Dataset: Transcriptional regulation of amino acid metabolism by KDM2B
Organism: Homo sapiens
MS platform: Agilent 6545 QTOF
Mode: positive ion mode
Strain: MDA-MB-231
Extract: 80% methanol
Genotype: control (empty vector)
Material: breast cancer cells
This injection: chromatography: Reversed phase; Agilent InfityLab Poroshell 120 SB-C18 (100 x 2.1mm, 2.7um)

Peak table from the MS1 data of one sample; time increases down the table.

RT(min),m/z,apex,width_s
1.50,119.0854,3.1e5,4
1.50,203.2227,2.8e5,5
1.50,208.0268,2.3e5,7
1.50,331.2693,2.0e5,8
1.50,269.0791,2.0e5,4
1.50,138.9061,1.9e5,4
1.50,249.9823,1.9e5,3
1.50,290.0002,1.8e5,4
1.51,259.0887,6.5e5,3
1.51,214.0138,5.9e5,3
1.51,227.0632,5.7e5,3
1.51,217.0676,5.1e5,4
1.51,212.1122,3.3e5,3
1.51,310.0519,3.2e5,3
1.51,216.9222,2.4e5,4
1.51,517.1706,1.8e5,3
1.52,530.1517,6.8e5,5
1.52,304.1607,2.6e5,3
1.52,225.0358,2.0e5,5
1.53,196.0731,8.8e5,3
1.53,330.1302,4.2e5,4
1.53,197.0527,3.4e5,4
1.53,377.2020,2.8e5,4
1.53,460.0205,2.5e5,3
1.53,237.9904,1.9e5,4
1.53,511.9927,1.9e5,4
1.53,156.0766,1.8e5,8
1.54,717.1160,1.2e6,3
1.54,468.0291,6.7e5,5
1.54,386.0253,5.6e5,4
1.54,216.0085,4.4e5,4
1.54,490.0107,4.1e5,4
1.54,739.0966,4.0e5,3
1.54,391.1929,3.7e5,3
1.54,260.1960,3.0e5,6
1.54,855.0656,2.6e5,3
1.54,408.0075,2.5e5,4
1.54,470.2603,1.9e5,4
1.55,322.1057,9.0e5,4
1.55,226.1042,7.0e5,3
1.55,251.0688,6.9e5,5
1.55,173.0916,3.6e5,5
1.55,230.1126,3.6e5,6
1.55,246.1440,3.6e5,4
1.55,158.9637,3.4e5,8
1.55,273.0506,2.9e5,4
1.55,538.0543,2.9e5,3
1.55,235.6334,2.7e5,5
1.55,368.1479,2.5e5,3
1.55,344.0881,2.4e5,4
1.55,220.0084,2.1e5,4
1.55,245.0760,2.1e5,3
1.55,483.9904,2.0e5,14
1.55,167.9713,1.8e5,6
1.55,218.0547,1.7e5,3
1.55,166.0861,1.7e5,15
1.55,592.9404,1.6e5,12
1.57,233.1123,1.5e6,4
1.57,203.1384,1.3e6,4
1.57,606.9185,1.1e6,14
1.57,590.0896,6.7e5,5
1.57,612.0706,3.0e5,5
1.57,177.9557,2.5e5,8
1.57,405.1971,2.5e5,3
1.57,187.0208,2.3e5,6
1.57,134.0807,2.3e5,3
1.57,200.0315,1.8e5,4
1.57,209.0030,1.7e5,3
1.57,212.9741,1.6e5,6
1.58,190.9921,1.5e6,5
1.58,144.0652,1.0e6,6
1.58,279.1537,5.8e5,4
1.58,412.0413,4.4e5,4
1.58,625.0821,3.4e5,3
1.58,134.9962,3.2e5,12
1.58,257.1463,3.1e5,3
1.58,141.9584,2.1e5,8
1.58,434.0225,2.1e5,4
1.58,369.1316,2.1e5,4
1.58,83.0496,1.8e5,5
1.58,301.0519,1.8e5,3
1.58,175.9848,1.7e5,6
1.59,360.0827,1.4e6,3
1.59,374.0417,1.2e6,5
1.59,195.9764,6.0e5,3
1.59,169.0105,5.7e5,5
1.59,396.0228,2.3e5,4
1.59,499.1156,2.3e5,5
1.59,340.0970,2.1e5,3
1.59,455.1425,2.0e5,3
1.59,192.1591,1.9e5,7
1.59,296.0289,1.8e5,3
1.60,219.1335,1.4e6,5
1.60,306.1657,1.0e6,3
1.60,150.9685,7.5e5,14
1.60,227.0423,5.5e5,4
1.60,87.0808,2.5e5,14
1.60,481.1430,2.1e5,3
1.61,386.0470,1.4e6,3
1.61,708.0775,7.7e5,3
